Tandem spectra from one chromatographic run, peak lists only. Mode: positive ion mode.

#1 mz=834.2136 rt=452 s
  184.071 <0.015>
  223.064 <0.041>
  262.254 <0.022>
  264.268 <0.034>
  266.997 <0.022>
  281.050 <0.066>
  285.006 <0.013>
  297.079 <0.029>
  299.056 <0.017>
  341.016 <0.053>
  355.069 <0.286>
  371.099 <0.261>
  429.083 <0.088>
  445.118 <0.124>
  503.104 <0.014>
  598.599 <0.015>
  610.591 <0.039>
  628.596 <0.034>
  648.596 <0.015>
  775.628 <0.102>
  790.639 <0.041>
  834.212 <1.000>

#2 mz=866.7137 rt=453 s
  59.063 <0.037>
  184.072 <0.036>
  262.252 <0.013>
  264.267 <0.028>
  610.588 <0.040>
  628.598 <0.160>
  646.608 <0.024>
  790.649 <0.325>
  808.659 <0.093>
  863.925 <0.012>
  866.708 <1.000>

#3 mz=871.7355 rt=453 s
  184.072 <0.161>
  686.606 <0.132>
  813.677 <1.000>
  871.724 <0.216>

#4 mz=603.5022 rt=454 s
  59.066 <0.500>
  262.256 <1.000>
  265.106 <0.106>
  280.262 <0.327>
  303.151 <0.453>

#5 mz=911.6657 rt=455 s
  195.033 <0.031>
  554.328 <0.043>
  613.392 <0.036>
  628.590 <0.092>
  634.639 <0.037>
  652.653 <0.047>
  790.632 <0.069>
  790.657 <0.081>
  791.641 <0.069>
  808.650 <0.052>
  824.538 <0.180>
  824.564 <0.092>
  830.641 <1.000>
  834.476 <0.032>
  851.495 <0.043>
  851.598 <0.054>
  853.634 <0.100>
  853.679 <0.043>
  894.680 <0.055>

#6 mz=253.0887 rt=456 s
  59.063 <0.339>
  114.954 <0.031>
  116.967 <0.660>
  134.978 <0.055>
  195.034 <1.000>
  253.090 <0.083>

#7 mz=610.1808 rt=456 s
  73.048 <0.025>
  147.065 <0.027>
  221.083 <0.156>
  266.998 <0.144>
  281.050 <0.171>
  285.007 <0.050>
  299.060 <0.035>
  326.965 <0.037>
  355.068 <0.818>
  371.098 <0.031>
  400.982 <0.116>
  415.034 <0.073>
  489.053 <0.034>
  577.123 <0.038>
  610.179 <1.000>

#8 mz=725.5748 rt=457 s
  59.063 <0.237>
  59.086 <0.007>
  452.338 <0.020>
  592.500 <0.018>
  627.516 <0.012>
  665.445 <0.031>
  667.230 <0.062>
  725.578 <1.000>

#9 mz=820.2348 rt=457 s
  223.063 <0.077>
  267.001 <0.077>
  281.052 <0.131>
  341.015 <0.241>
  341.049 <0.086>
  355.069 <0.387>
  359.050 <0.070>
  371.103 <0.468>
  429.085 <0.117>
  445.116 <0.110>
  489.051 <0.100>
  503.097 <0.074>
  578.579 <0.268>
  578.603 <0.083>
  622.591 <0.316>
  634.581 <0.253>
  639.606 <0.202>
  640.607 <0.267>
  657.627 <0.147>
  761.586 <0.078>
  802.658 <0.253>
  820.236 <1.000>

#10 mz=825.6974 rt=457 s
  184.072 <0.252>
  262.252 <0.071>
  264.267 <0.051>
  610.585 <0.094>
  628.597 <0.363>
  646.613 <0.057>
  684.596 <0.060>
  790.651 <1.000>
  808.660 <0.778>

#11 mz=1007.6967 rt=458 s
  184.072 <0.124>
  813.677 <1.000>
  1007.700 <0.212>

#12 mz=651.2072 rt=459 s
  59.063 <0.251>
  353.266 <0.049>
  379.280 <0.014>
  651.205 <1.000>

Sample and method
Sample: run type: pooled QC; method: positive ion mode
Dataset: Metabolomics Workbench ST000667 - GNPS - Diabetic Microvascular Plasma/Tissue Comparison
